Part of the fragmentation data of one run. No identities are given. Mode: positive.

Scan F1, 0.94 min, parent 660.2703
97.0298 170
115.0393 119
200.1261 98
218.1418 177
228.1210 109
229.0735 85
246.1345 999
378.1776 111
510.2210 166
642.2560 83

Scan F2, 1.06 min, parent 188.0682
82.0470 89
86.0964 999
88.9852 88
90.9473 115
103.0107 106
108.0543 81
117.9325 138
143.1201 108
158.0483 86
168.9554 84

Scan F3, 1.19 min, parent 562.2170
159.0769 245
171.0762 191
234.1183 184
262.1084 134
280.1160 999
281.1224 127
380.0291 120
447.8618 138
490.4710 151
552.2969 123

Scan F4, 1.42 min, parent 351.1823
86.0616 390
86.0984 500
110.0700 300
115.0848 281
129.1013 999
143.1203 447
171.0786 404
207.0161 309
226.1164 314
262.0944 290

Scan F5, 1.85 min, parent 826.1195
188.0697 374
189.0736 71
205.0956 41
246.0915 36
280.1126 99
468.2445 38
560.3174 40
622.0286 999
623.0389 165
757.4304 40

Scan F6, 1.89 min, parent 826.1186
146.0589 30
188.0707 220
189.0742 35
205.0973 30
280.1199 31
540.0032 27
622.0302 999
623.0347 212
624.0500 26

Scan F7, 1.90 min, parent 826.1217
146.0603 28
159.0247 26
188.0710 257
189.0754 51
205.0971 128
249.0614 24
459.0454 23
622.0251 999
623.0392 86
624.0307 31

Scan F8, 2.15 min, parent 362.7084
86.0993 426
116.0692 501
127.0864 508
143.1174 999
155.0800 375
215.1154 344
249.1433 600
255.1468 638
312.1666 331
329.1923 334

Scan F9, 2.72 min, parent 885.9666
267.1082 204
337.1864 195
365.1791 367
416.2156 162
422.2047 999
423.2133 169
535.2900 283
618.3248 391
713.3621 176
883.4424 160

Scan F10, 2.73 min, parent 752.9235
155.0825 322
199.1046 306
215.1401 999
249.0988 262
284.1608 387
336.1510 278
341.1731 249
425.2492 260
465.2312 405
653.3646 560

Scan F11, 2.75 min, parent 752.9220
215.1397 999
281.1444 224
340.1617 426
344.1830 875
453.2436 355
471.2256 215
519.3017 195
540.2802 289
588.3047 617
653.3601 460

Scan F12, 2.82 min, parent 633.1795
86.0964 23
303.0869 69
304.0904 19
325.0707 26
331.0998 181
332.1052 32
337.0549 24
483.1118 72
631.1623 47
633.1780 999

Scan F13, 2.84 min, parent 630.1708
85.0295 147
86.0989 102
303.0880 999
304.0852 87
325.0720 193
331.0672 120
331.1000 668
343.0938 90
476.1134 207
483.1089 197

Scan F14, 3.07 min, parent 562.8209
118.0852 370
171.1507 676
199.1056 273
199.1406 497
214.1370 277
227.1044 527
245.1292 480
292.1632 334
344.1810 999
455.2648 462

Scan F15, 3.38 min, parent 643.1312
170.1406 105
186.1284 170
236.1463 91
237.1793 91
242.1517 113
248.1490 89
333.0627 999
334.0688 223
355.0420 145
369.4461 95

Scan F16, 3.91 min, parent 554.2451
141.1037 22
232.9117 27
366.9721 22
461.7804 25
519.2134 29
536.2433 110
537.2613 59
551.3012 22
552.2399 24
554.2466 999

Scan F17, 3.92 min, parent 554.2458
110.0753 30
382.9120 26
493.7563 25
500.2230 29
518.2381 27
519.2235 23
536.2380 180
537.2371 55
538.2213 26
554.2453 999

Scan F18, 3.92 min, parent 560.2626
90.9765 27
185.1261 23
255.1741 24
266.8972 20
323.0208 23
383.2056 29
412.9916 24
448.9961 29
524.2529 21
560.2604 999

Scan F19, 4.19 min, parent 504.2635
242.8524 64
374.1617 76
376.8898 72
385.1926 67
434.6837 65
442.2571 105
481.2304 75
486.2615 144
501.2783 61
504.2622 999

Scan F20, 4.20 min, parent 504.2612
84.0104 63
154.9619 62
168.9354 73
278.9570 61
389.8487 62
412.8447 89
468.2366 65
486.2475 196
488.2552 72
504.2630 999

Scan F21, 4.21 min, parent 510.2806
171.9345 76
176.9416 80
199.1559 73
220.9317 68
226.9479 81
248.9238 70
319.2394 88
372.8532 70
452.9192 81
510.2784 999

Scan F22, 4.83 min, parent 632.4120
355.2633 999
356.2666 294
373.2742 187
374.2769 55
431.2770 202
432.2827 62
447.2405 190
448.2492 64
465.2545 340
466.2551 92

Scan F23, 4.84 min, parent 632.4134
337.2505 54
355.2625 999
356.2682 230
373.2740 190
431.2769 268
432.2784 59
447.2409 187
448.2457 62
465.2534 274
466.2575 88

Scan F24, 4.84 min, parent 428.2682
147.1164 35
159.1184 38
213.1642 37
245.1534 31
337.2525 33
355.2631 999
356.2670 313
357.2666 28
373.2688 48
411.2222 53

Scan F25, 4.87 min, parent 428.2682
147.1167 35
199.1494 36
213.1635 58
245.1556 69
337.2504 47
355.2625 999
356.2663 297
357.2693 43
373.2747 72
411.2212 67

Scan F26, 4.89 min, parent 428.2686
215.1798 27
227.1794 29
245.1528 55
261.1832 31
319.2370 25
337.2552 47
355.2631 999
356.2682 250
373.2745 81
411.2238 61

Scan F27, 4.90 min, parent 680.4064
355.2621 999
356.2669 390
373.2769 259
374.2804 80
401.2515 83
401.7536 93
431.2772 117
465.2596 144
466.2530 92
633.4161 74

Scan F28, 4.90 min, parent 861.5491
230.1215 161
414.2959 426
431.2774 239
432.2726 214
432.3092 187
453.2599 999
454.2518 185
651.8906 210
857.5375 392
861.5456 767

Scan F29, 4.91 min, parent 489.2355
80.9488 378
411.2210 242
429.2292 360
431.2749 777
433.2568 213
447.2366 655
448.2410 247
453.2564 419
465.2506 999
483.2656 224

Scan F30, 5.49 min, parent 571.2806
156.0451 71
184.9943 111
226.9498 80
231.7697 86
251.0518 73
259.0101 88
298.0301 91
413.9586 71
437.1961 999
438.1862 113

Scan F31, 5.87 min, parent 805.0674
357.2790 26
415.2816 999
416.2853 213
417.2877 24
433.2925 150
434.2951 30
608.4186 27
608.9202 21

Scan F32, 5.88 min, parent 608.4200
339.2675 37
357.2801 999
358.2823 254
359.2843 38
394.2679 54
431.2464 153
449.2585 284
450.2608 90
467.2682 112
608.4241 35

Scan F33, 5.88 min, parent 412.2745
161.1311 146
181.1230 78
216.1750 61
221.1519 66
275.2026 72
321.2528 55
339.2647 76
357.2806 999
358.2749 164
395.2202 108

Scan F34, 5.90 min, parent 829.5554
415.2791 63
433.2888 25
437.1920 208
437.2646 999
438.1971 89
438.2666 258
439.2658 40
635.8876 25
825.5314 25
829.5571 77

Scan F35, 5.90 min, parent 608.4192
189.1645 67
357.2796 999
358.2846 377
394.2702 62
403.2706 63
412.2712 77
431.2456 270
449.2584 172
450.2557 90
467.2697 91

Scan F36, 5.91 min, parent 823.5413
415.2749 248
431.2478 381
432.2563 180
437.1963 405
437.2625 939
449.2576 680
467.2684 461
609.3745 129
627.3895 264
823.5388 999

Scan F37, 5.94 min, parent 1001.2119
357.2802 138
358.2938 54
599.4178 90
599.9155 36
608.4209 999
608.9234 673
609.4217 287
609.9255 100
610.4235 66
823.5403 54

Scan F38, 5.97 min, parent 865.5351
80.9503 122
261.1315 77
431.2543 80
437.2607 506
438.2697 146
473.2404 999
474.2456 137
475.2382 530
479.2566 87
505.2641 83

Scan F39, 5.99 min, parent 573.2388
128.9547 80
188.0285 54
308.0843 50
431.2447 84
437.2649 999
438.2169 64
438.2727 252
449.2592 76
505.2450 202
506.2498 66

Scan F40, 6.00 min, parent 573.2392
82.9435 83
298.8865 83
415.3085 80
433.2973 80
437.2642 999
438.2645 301
439.2695 80
440.8024 80
505.2433 310
513.1481 91

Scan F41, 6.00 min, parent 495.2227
224.0483 89
226.1263 159
242.8649 96
253.0819 86
282.9686 111
288.9109 111
349.0071 121
379.1651 121
437.2629 999
438.2721 278

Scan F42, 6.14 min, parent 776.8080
158.0294 96
264.9290 102
336.9201 128
437.1512 239
437.1915 999
438.2081 383
439.1980 126
505.2523 146
672.8186 104
710.2324 100

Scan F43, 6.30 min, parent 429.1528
90.9764 999
91.9803 110
123.1247 204
158.9629 718
185.1593 151
213.1620 133
226.9478 186
311.2921 263
312.3029 256
336.7128 123

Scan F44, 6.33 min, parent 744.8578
158.9665 130
184.0722 333
200.9529 999
264.9279 132
336.8498 123
336.9274 205
404.9175 167
407.1766 193
605.5620 129
610.9738 142

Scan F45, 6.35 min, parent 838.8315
200.9500 150
226.9504 999
264.2703 130
294.9442 237
362.9241 282
374.9094 121
614.8227 109
778.5973 109
780.6031 130
781.5921 107

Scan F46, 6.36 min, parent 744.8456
90.9809 136
128.9548 145
184.0812 297
200.9513 999
226.9515 140
311.3124 115
335.1454 126
336.9221 302
359.0683 147
404.9118 152

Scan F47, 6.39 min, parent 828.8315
184.0725 999
216.9491 70
226.9532 116
352.9106 137
464.2336 67
523.9696 59
747.4480 61
766.5531 66
766.5719 80
780.7229 88

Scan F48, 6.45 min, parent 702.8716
128.9551 67
158.9621 153
184.0728 151
221.0318 66
226.9498 999
334.9028 69
362.9362 69
365.1343 147
513.1459 124
617.1415 66

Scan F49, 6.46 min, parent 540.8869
158.9642 170
190.9404 137
200.9526 999
226.9559 158
262.9303 161
264.2694 607
265.2688 120
311.2970 189
336.9288 168
358.8449 113

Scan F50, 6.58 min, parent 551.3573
140.9593 115
153.1299 122
184.8997 127
212.9576 120
226.9524 147
332.1722 132
437.2721 205
548.3625 122
549.4107 150
551.3582 999

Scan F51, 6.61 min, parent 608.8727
118.0961 42
132.9664 41
184.8966 37
200.9519 999
226.9527 111
336.9305 84
451.2947 39
599.4198 42
605.4266 131
606.4238 82

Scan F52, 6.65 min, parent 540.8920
82.0634 76
200.9520 999
226.8752 130
252.2668 114
253.2713 65
256.2645 191
264.2669 476
282.2766 102
283.2671 70
311.2909 91

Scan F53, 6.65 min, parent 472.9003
184.8837 179
194.1704 303
200.9530 999
202.9532 189
266.8537 199
315.1690 199
390.9556 268
407.9811 184
419.1544 179
471.3193 273

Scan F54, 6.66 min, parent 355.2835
90.9798 99
119.0503 101
150.1900 104
175.1121 125
184.1754 111
195.1448 99
243.2100 140
299.1310 113
322.1112 144
355.2881 999

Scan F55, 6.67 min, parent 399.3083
107.0844 92
119.0877 95
128.9527 177
178.1668 90
184.0733 92
198.9592 100
261.1250 92
285.0614 77
352.3198 90
399.3077 999

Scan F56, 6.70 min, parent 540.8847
200.9529 999
201.9649 152
256.2657 474
264.2671 221
265.2789 100
274.2769 144
284.2889 128
294.8666 92
311.2929 123
387.1961 79

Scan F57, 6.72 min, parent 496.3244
89.0586 67
90.9772 579
96.9243 64
157.0816 76
158.9637 882
226.9523 999
242.8482 79
282.1103 78
456.3175 99
496.3306 304

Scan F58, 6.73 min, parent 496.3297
83.0599 218
90.9764 456
91.0128 82
111.0480 84
137.1358 85
158.9622 743
226.9523 999
233.0679 81
493.2529 84
496.3301 240

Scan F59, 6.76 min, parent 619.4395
226.9542 152
289.9462 164
309.9521 169
351.9572 270
393.9660 244
475.9913 193
477.9904 483
540.0060 696
558.0184 311
619.4418 999

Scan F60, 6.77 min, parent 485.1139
80.9489 182
90.9765 271
102.0908 195
228.2332 232
283.2697 284
284.2632 162
347.1163 169
355.2646 149
437.2720 189
485.1111 999

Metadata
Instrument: maXis
Preparation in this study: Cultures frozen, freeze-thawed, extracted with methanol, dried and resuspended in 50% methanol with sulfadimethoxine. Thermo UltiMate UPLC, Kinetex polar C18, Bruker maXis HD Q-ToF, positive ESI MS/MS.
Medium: fecal culture medium with bile salts
Run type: medium control
Extract: methanol
Method: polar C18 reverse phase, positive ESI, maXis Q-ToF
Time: 72 h anaerobic incubation
Strain: Propionibacterium acnes HL045PA1
Project: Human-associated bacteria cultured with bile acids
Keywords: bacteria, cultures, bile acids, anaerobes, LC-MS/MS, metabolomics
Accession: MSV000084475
